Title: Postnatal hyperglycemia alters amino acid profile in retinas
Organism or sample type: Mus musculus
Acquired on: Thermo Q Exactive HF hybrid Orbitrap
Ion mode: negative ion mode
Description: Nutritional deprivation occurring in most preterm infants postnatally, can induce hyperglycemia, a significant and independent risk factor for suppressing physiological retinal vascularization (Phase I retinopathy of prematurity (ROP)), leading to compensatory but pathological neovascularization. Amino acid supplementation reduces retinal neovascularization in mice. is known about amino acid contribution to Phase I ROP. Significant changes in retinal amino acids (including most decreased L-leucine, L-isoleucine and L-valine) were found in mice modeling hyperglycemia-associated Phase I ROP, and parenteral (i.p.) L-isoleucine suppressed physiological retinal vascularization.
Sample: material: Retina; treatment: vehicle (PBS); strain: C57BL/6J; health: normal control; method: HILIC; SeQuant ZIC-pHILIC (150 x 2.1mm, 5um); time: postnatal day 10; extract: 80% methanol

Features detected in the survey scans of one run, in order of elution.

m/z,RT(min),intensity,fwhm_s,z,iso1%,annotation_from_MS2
135.8935,10.21,1.2e5,17,-,-,
193.0123,10.23,1.9e5,12,1,5,
157.0355,10.26,1.2e6,17,1,4,
167.8356,10.26,1.3e5,20,-,-,
214.9945,10.26,1.1e5,12,-,-,
115.0024,10.31,1.5e5,21,1,6,
217.0475,10.33,5.0e5,14,1,5,
288.1196,10.33,1.6e5,19,1,10,
146.0446,10.33,1.6e5,14,1,4,
308.0981,10.33,1.2e5,14,1,12,
97.0030,10.35,1.1e5,14,-,-,
123.9008,10.38,3.0e5,82,-,-,
181.0707,10.40,7.9e5,13,1,6,
142.9974,10.40,1.6e5,38,-,-,
172.9568,10.45,6.2e5,13,-,-,
99.0075,10.45,2.0e5,65,1,4,
111.0075,10.45,1.9e5,55,1,4,
173.0080,10.45,1.6e5,80,1,6,
254.0147,10.50,5.1e5,25,1,6,
106.0397,10.50,3.4e5,10,1,4,
195.0500,10.55,3.1e6,15,1,6,
387.0776,10.55,1.1e5,14,1,14,
181.0278,10.58,2.0e5,24,1,4,
165.0392,10.60,1.8e6,16,1,4,
368.0370,10.63,4.0e5,17,1,11,
165.0182,10.65,1.9e5,7,-,-,
189.0030,10.68,1.5e5,17,-,-,
272.0229,10.68,1.4e5,12,1,10,
693.1191,10.70,4.9e5,12,1,21,
538.0826,10.70,3.9e5,13,1,15,
424.0326,10.70,3.0e5,15,1,9,
191.0187,10.72,7.7e5,28,-,-,
526.1189,10.72,2.7e5,12,1,19,
71.0126,10.72,1.5e5,55,-,-,
346.0550,10.74,1.4e7,18,1,11,
147.0287,10.74,3.3e5,30,1,6,
347.0527,10.74,2.1e5,16,-,-,
209.0294,10.74,1.7e5,20,1,8,
134.0459,10.74,1.5e5,14,-,-,
179.0550,10.77,2.3e5,44,-,-,
522.0876,10.77,1.1e5,10,1,18,
298.1138,10.80,2.3e5,13,1,12,
118.0497,10.85,2.2e6,14,1,3,
123.0601,10.85,5.6e5,13,-,-,
310.0775,10.85,2.1e5,13,1,13,
318.0953,10.87,3.7e6,15,1,9,
130.0498,10.87,1.2e6,13,1,4,
256.0949,10.87,4.3e5,15,1,7,
197.0210,10.87,3.6e5,16,1,5,
334.1251,10.87,1.4e5,12,-,-,
171.0052,10.89,1.6e6,15,1,3,
106.0398,10.89,2.2e5,5,-,-,
165.0181,10.91,5.1e6,15,1,8,
121.0282,10.91,7.8e5,14,1,7,
346.0885,10.91,1.4e5,10,-,-,
88.0535,10.91,1.2e5,12,-,-,
154.0610,10.94,3.8e6,16,1,5,
163.0722,10.94,9.9e5,17,-,-,
387.1646,10.94,7.9e5,12,1,13,
283.1131,10.94,2.6e5,16,1,9,
88.0240,10.94,2.2e5,8,-,-,
174.9813,10.94,1.6e5,6,-,-,
130.0338,10.94,1.4e5,7,-,-,
328.0771,10.94,1.3e5,18,-,-,
196.0275,10.94,1.2e5,21,-,-,
261.1311,10.96,6.7e5,11,1,9,
112.0503,10.96,4.9e5,21,1,4,
392.2008,10.96,1.7e5,13,1,12,
88.0391,10.99,1.9e7,16,1,3,
130.0608,10.99,1.5e7,15,1,4,
363.0735,10.99,1.4e5,11,1,15,
131.0579,10.99,1.3e5,12,-,-,
152.0429,11.01,3.6e5,17,-,-,
662.1019,11.01,3.6e5,18,1,20,
175.0651,11.01,3.1e5,7,-,-,
310.1251,11.01,1.8e5,23,-,-,
540.0535,11.01,1.1e5,18,-,-,
130.0341,11.03,1.3e5,15,-,-,
88.0244,11.05,1.7e5,15,-,-,
341.0508,11.05,1.6e5,12,1,19,
175.0662,11.08,4.0e5,5,-,-,
174.0159,11.10,9.1e5,31,-,-,
367.0512,11.10,3.6e5,17,1,16,
238.0197,11.10,1.5e5,14,-,-,
365.0355,11.10,1.2e5,12,1,12,
190.0346,11.10,1.1e5,53,-,-,
87.0075,11.12,1.0e6,15,1,3,
174.9814,11.12,5.8e5,14,1,7,
92.0462,11.12,1.4e5,15,-,-,
350.0486,11.12,1.1e5,11,-,-,
175.0235,11.15,7.2e7,16,1,7,
351.0562,11.15,9.7e6,13,1,13,
115.0024,11.15,7.4e5,12,1,3,
113.0231,11.15,1.4e5,23,-,-,
197.0057,11.15,1.2e5,10,-,-,
322.0207,11.15,1.2e5,10,-,-,
106.0398,11.17,7.5e5,6,-,-,
107.0350,11.17,2.2e5,11,-,-,
79.9561,11.21,5.2e5,5,-,-,
359.0421,11.24,3.3e6,13,1,12,
123.9806,11.24,6.5e5,7,-,-,
300.0388,11.26,3.0e6,15,1,9,
124.0308,11.26,1.1e6,7,-,-,
358.0459,11.26,7.3e5,13,-,-,
174.9830,11.26,1.9e5,6,-,-,
161.0443,11.28,5.9e5,20,1,6,
304.0703,11.28,1.4e5,14,-,-,
188.0553,11.31,4.0e5,16,1,10,
363.0736,11.31,2.0e5,9,-,-,
124.0059,11.34,1.3e8,18,1,0,
125.0093,11.34,2.7e6,18,-,-,
79.9561,11.34,1.2e6,14,-,-,
271.0034,11.34,4.7e5,27,-,-,
152.5334,11.34,3.6e5,18,2,12,
93.9717,11.34,3.3e5,14,-,-,
163.9987,11.34,2.5e5,22,-,-,
108.0112,11.34,2.4e5,16,-,-,
248.9494,11.34,1.1e5,10,-,-,
316.0337,11.34,1.1e5,17,-,-,
249.0213,11.36,1.5e7,13,1,4,
306.0759,11.36,7.6e6,18,1,10,
123.9807,11.36,1.4e6,10,1,2,
499.0511,11.36,1.2e6,12,1,8,
167.9960,11.36,1.1e6,16,1,3,
125.0054,11.36,8.7e5,17,-,-,
149.9854,11.36,8.1e5,14,-,-,
624.0659,11.36,2.7e5,12,1,13,
374.0360,11.36,2.7e5,12,-,-,
250.0207,11.36,2.0e5,9,-,-,
749.0812,11.39,1.1e5,17,1,31,
431.0904,11.41,2.1e6,17,1,11,
125.0031,11.41,4.2e5,14,-,-,
270.0760,11.43,3.9e5,16,-,-,
145.0606,11.45,1.5e7,18,1,5,
127.0499,11.45,4.3e5,17,-,-,
123.9810,11.48,3.6e5,4,-,-,
124.0309,11.50,7.8e5,10,-,-,
286.0596,11.55,5.0e5,17,1,9,
110.9840,11.55,2.5e5,15,-,-,
271.0600,11.57,3.2e5,10,1,8,
146.0765,11.59,3.1e5,9,1,5,
146.0118,11.59,1.8e5,8,-,-,
293.0420,11.59,1.6e5,11,-,-,
299.0549,11.59,1.2e5,12,-,-,
173.9967,11.59,1.2e5,13,-,-,
106.0397,11.62,4.7e5,13,1,5,
307.0729,11.62,2.6e5,13,-,-,
147.0416,11.62,1.2e5,18,-,-,
152.0584,11.65,1.2e6,16,-,-,
131.0449,11.65,8.0e5,17,1,5,
146.0445,11.67,3.7e7,16,1,5,
128.0340,11.67,1.5e6,17,1,5,
168.0267,11.67,3.7e5,16,1,5,
315.0804,11.67,1.2e5,13,-,-,
173.9979,11.70,4.3e5,14,1,7,
146.0125,11.70,3.5e5,10,1,5,
174.0395,11.72,5.1e7,17,1,6,
102.0547,11.72,2.4e6,19,1,3,
130.0497,11.72,1.3e6,16,1,5,
329.1113,11.72,6.8e5,10,1,10,
114.0184,11.72,2.3e5,24,-,-,
175.0370,11.72,1.4e5,17,-,-,
182.0576,11.75,2.7e6,15,1,5,
115.0024,11.75,1.3e5,13,-,-,
95.9789,11.75,1.2e5,8,-,-,
244.0584,11.77,8.1e6,15,1,6,
96.9683,11.77,3.9e6,15,-,-,
78.9578,11.77,8.8e5,15,-,-,
122.9840,11.77,4.5e5,14,1,3,
95.9605,11.77,4.4e5,14,-,-,
174.0804,11.77,3.3e5,14,1,8,
167.0342,11.77,2.0e5,11,-,-,
427.1245,11.77,1.2e5,13,-,-,
156.0290,11.77,1.2e5,17,-,-,
152.0106,11.81,3.2e5,15,-,-,
173.9992,11.83,1.7e5,8,-,-,
315.0957,11.86,2.0e5,13,1,9,
558.0641,11.86,1.2e5,15,1,16,
160.0603,11.88,4.0e5,12,1,5,
132.0008,11.88,1.8e5,10,-,-,
166.0280,11.88,1.6e5,14,-,-,
132.0563,11.90,2.6e5,12,1,4,
132.0288,11.93,2.7e7,15,1,5,
137.0393,11.93,2.9e6,14,-,-,
88.0391,11.93,1.5e6,18,1,3,
115.0024,11.93,2.6e5,16,1,4,
287.0491,11.93,2.2e5,10,1,11,
225.0984,11.95,4.8e5,13,1,8,
154.0109,11.95,3.1e5,14,1,4,
92.0462,11.95,1.2e5,14,-,-,
171.0052,12.00,3.8e6,11,1,2,
74.0235,12.00,8.7e5,17,-,-,
304.0433,12.00,8.6e5,9,1,7,
175.0237,12.00,3.6e5,19,-,-,
248.9830,12.00,1.2e5,11,-,-,
343.0195,12.00,1.1e5,9,1,6,
224.0226,12.02,2.3e5,11,1,5,
108.0411,12.02,1.5e5,7,-,-,
214.0476,12.05,3.1e6,14,1,4,
426.0217,12.05,2.0e6,16,1,9,
229.0111,12.05,5.2e5,14,1,6,
106.0398,12.07,5.6e5,4,-,-,
107.0350,12.07,2.1e5,6,-,-,
78.9578,12.07,1.3e5,14,-,-,
194.0240,12.09,3.4e5,18,-,-,
495.0421,12.09,1.9e5,10,1,17,
456.0657,12.09,1.3e5,9,1,14,
104.0340,12.12,1.2e6,15,1,2,
112.0391,12.12,8.9e5,18,1,5,
190.0169,12.12,7.6e5,18,-,-,
84.0078,12.12,4.8e5,548,-,-,
135.0286,12.12,4.7e5,22,-,-,
115.0429,12.12,4.1e5,17,1,2,
108.0411,12.12,2.2e5,10,-,-,
207.0137,12.12,1.6e5,22,-,-,
323.0280,12.16,5.4e6,14,1,9,
274.1040,12.16,5.5e5,13,1,11,
647.0645,12.16,2.8e5,8,1,18,
401.0054,12.16,2.2e5,14,1,8,
514.0534,12.16,1.3e5,11,-,-,
515.0554,12.16,1.2e5,14,1,16,
606.0743,12.19,2.2e6,14,1,16,
345.0100,12.19,1.3e5,15,1,11,
487.0998,12.19,1.2e5,13,1,19,
210.0276,12.23,3.1e5,12,1,4,
302.5329,12.23,2.9e5,15,1,4,
131.0813,12.23,1.2e5,15,1,7,
117.0180,12.25,6.0e6,15,1,4,
174.0873,12.25,3.4e5,15,1,5,
73.0282,12.25,2.0e5,13,-,-,
273.0377,12.25,1.3e5,22,-,-,
99.0075,12.30,1.3e5,38,-,-,
147.0286,12.32,5.3e6,18,1,5,
613.1399,12.32,1.4e5,14,1,19,
168.9896,12.34,1.3e5,14,-,-,
134.0460,12.39,1.6e5,22,1,6,
347.0393,12.46,4.4e5,14,1,9,
172.9568,12.48,4.5e5,17,-,-,
95.9789,12.50,1.4e5,65,-,-,
129.0180,12.62,1.6e6,32,1,4,
145.0130,12.62,7.0e5,15,1,4,
101.0231,12.62,2.8e5,19,1,3,
111.0075,12.62,2.3e5,25,-,-,
87.0075,12.64,8.6e5,25,1,2,
191.0187,12.67,3.3e6,29,1,6,
303.0122,12.67,2.0e5,10,1,4,
161.9926,12.67,1.8e5,15,-,-,
165.0393,12.67,1.5e5,30,1,5,
209.0293,12.69,1.2e6,26,1,5,
239.0336,12.69,3.1e5,14,1,5,
281.0303,12.71,7.0e5,10,1,4,
140.0104,12.74,1.1e7,15,1,2,
383.0463,12.74,1.3e5,10,1,13,
401.0567,12.76,2.0e5,8,1,13,
259.9701,12.76,1.2e5,14,-,-,
229.0111,12.78,4.4e5,25,1,5,
103.0024,12.78,1.7e5,15,-,-,
419.0673,12.78,1.5e5,10,1,13,
237.9879,12.81,1.0e6,13,1,2,
288.9961,12.81,3.6e5,11,1,8,
322.0439,12.83,9.3e5,14,1,8,
307.0066,12.83,4.6e5,11,1,7,
326.9882,12.83,1.8e5,10,1,7,
96.9852,12.83,1.3e5,6,-,-,
420.0210,12.86,1.4e5,11,1,13,
78.9578,12.90,2.9e6,26,-,-,
96.9682,12.93,1.6e7,26,1,0,
194.9454,12.93,4.8e6,19,1,0,
292.9229,12.93,1.4e6,17,-,-,
176.9348,12.93,1.3e6,19,-,-,
259.0218,12.93,3.9e5,28,1,8,
334.8791,12.93,2.2e5,33,1,5,
390.9000,12.93,2.1e5,15,-,-,
356.9989,12.93,1.9e5,24,1,7,
132.9847,12.95,1.6e5,8,-,-,
333.0587,12.99,1.2e5,14,1,9,
512.8224,12.99,1.1e5,16,1,6,
133.0409,13.02,2.6e5,9,-,-,
96.9857,13.02,1.5e5,8,-,-,
230.9903,13.04,4.5e5,15,1,4,
412.8817,13.04,1.9e5,23,-,-,
96.9513,13.04,1.4e5,11,-,-,
133.0128,13.06,3.1e7,16,1,4,
115.0024,13.06,1.9e6,14,1,3,
182.9958,13.06,6.2e5,15,1,4,
168.9896,13.06,3.4e5,14,1,2,
314.9049,13.08,2.3e5,29,-,-,
216.9276,13.11,2.6e5,39,-,-,
132.9856,13.11,2.3e5,10,1,5,
133.0398,13.13,1.7e5,11,-,-,
106.0398,13.20,1.1e5,5,-,-,
445.0526,13.22,4.2e5,14,1,10,
289.0325,13.24,5.5e5,15,1,7,
505.9880,13.24,3.0e5,20,1,10,
387.0096,13.24,2.1e5,14,1,8,
194.9362,13.24,1.3e5,39,-,-,
254.9127,13.27,5.3e5,47,-,-,
96.9591,13.29,4.4e5,50,-,-,
565.0474,13.39,4.1e6,16,1,15,Uridine diphosphate glucose; C15H24N2O17P2 [M-H]-
282.0197,13.39,1.9e5,16,2,18,
402.9944,13.41,1.0e6,14,1,10,
304.9816,13.41,1.4e5,13,1,6,
179.0550,13.43,2.6e6,14,1,6,
174.9458,13.43,3.7e5,63,-,-,
395.0634,13.43,2.5e5,10,1,10,
152.9851,13.43,1.2e5,14,-,-,
299.0144,13.43,1.1e5,15,1,7,
135.0285,13.46,5.7e6,20,1,4,
207.0136,13.46,2.9e6,17,1,6,
277.0324,13.46,5.8e5,14,1,6,
221.0593,13.50,2.2e5,15,1,8,
189.0506,13.53,1.5e5,14,-,-,
124.0061,13.57,1.3e5,17,-,-,
460.0272,13.59,3.1e5,15,-,-,
195.9911,13.59,2.0e5,12,1,4,
362.0501,13.62,4.9e6,15,1,11,
180.5206,13.62,3.4e5,14,-,-,
384.0322,13.62,1.6e5,15,1,10,
184.9846,13.66,2.4e5,14,1,3,
175.0349,13.73,1.1e5,13,1,6,
356.9989,13.76,1.2e5,20,1,9,
401.0596,13.81,1.6e6,16,1,11,
563.1129,13.81,1.4e5,13,1,17,
259.0218,13.83,1.2e6,17,1,6,
303.0829,13.86,4.4e6,16,1,11,
285.0723,13.86,5.2e5,14,1,11,
151.0368,13.86,2.1e5,13,2,12,
607.1741,13.86,1.4e5,13,1,26,
275.0880,13.88,6.1e5,14,1,10,
425.0802,13.95,4.6e5,15,1,11,
429.0871,13.95,2.3e5,15,1,10,
402.0104,13.95,1.1e5,15,1,9,
289.0673,14.09,2.9e5,13,1,8,
158.9429,14.15,1.6e5,30,-,-,
172.9569,14.23,1.9e5,25,-,-,
236.0228,14.30,4.9e5,14,1,7,
166.9739,14.44,3.0e5,14,1,3,
106.0398,14.50,1.1e5,10,-,-,
611.1446,14.52,2.9e6,14,1,22,
305.0682,14.52,1.3e6,14,2,21,
633.1266,14.52,1.6e5,16,1,23,
247.0566,14.55,1.3e5,12,1,9,
88.9868,14.57,8.3e5,20,1,2,
261.0723,14.57,1.5e5,12,1,11,
194.9354,14.68,3.0e5,9,-,-,
270.9248,14.68,2.6e5,8,-,-,
106.0398,14.68,1.4e5,11,-,-,
174.9363,14.76,5.6e5,21,-,-,
96.9759,14.76,2.5e5,5,-,-,
442.0166,14.78,3.7e5,20,1,10,
96.9587,14.83,2.1e7,16,1,0,
194.9264,14.83,1.5e7,13,1,0,
216.9085,14.83,1.0e6,17,-,-,
118.9407,14.83,4.4e5,27,-,-,
195.9258,14.83,2.1e5,13,-,-,
176.9158,14.83,1.4e5,12,-,-,
97.9581,14.83,1.3e5,16,-,-,
173.0080,14.85,1.3e6,13,1,6,
129.0180,14.85,3.7e5,13,1,4,
336.8583,14.85,2.0e5,15,1,3,
314.8763,14.85,1.9e5,11,-,-,
138.9694,14.85,1.7e5,19,-,-,
85.0283,14.85,1.2e5,13,-,-,
96.9764,14.88,1.5e5,7,-,-,
194.9352,14.94,2.2e5,8,-,-,
288.9867,14.94,1.7e5,8,1,8,
96.9756,14.94,1.2e5,4,-,-,
270.9249,14.97,1.9e5,8,-,-,
158.9334,14.97,1.3e5,35,-,-,
216.9180,14.97,1.2e5,35,-,-,
294.9929,15.01,1.6e5,21,1,7,
111.0075,15.06,3.6e5,33,1,5,
191.0186,15.08,1.0e7,36,1,6,
230.5290,15.33,2.7e5,14,2,15,
462.0666,15.33,2.3e5,14,1,13,
158.9429,15.63,1.4e5,114,-,-,
235.9530,16.10,1.2e5,88,-,-,
172.9569,16.53,6.9e5,86,-,-,
228.9312,16.60,1.3e5,89,-,-,
162.9590,16.69,2.0e5,92,-,-,
194.9049,16.88,1.6e5,29,-,-,
192.0221,16.96,1.9e5,20,1,3,
191.0187,17.00,3.2e6,20,1,0,
342.0436,17.00,6.1e5,17,1,11,
111.0075,17.00,1.4e5,18,1,5,
320.0616,17.03,1.2e7,14,1,12,
302.0513,17.03,1.8e6,14,1,12,
159.5263,17.03,5.6e5,13,2,11,
240.0507,17.03,3.0e5,13,1,9,
364.0258,17.03,2.5e5,18,1,12,
216.0505,17.03,1.7e5,13,1,7,
641.1319,17.03,1.5e5,8,1,26,
110.0235,17.03,1.5e5,13,1,4,
386.0078,17.12,1.1e5,21,1,10,
116.9273,17.21,2.1e5,161,-,-,
235.9530,17.21,1.2e5,115,-,-,
131.0814,17.60,1.6e5,25,1,4,
106.0398,18.28,1.7e5,6,-,-,
96.9589,19.13,2.3e5,225,-,-,
145.0970,19.22,2.9e6,22,1,6,
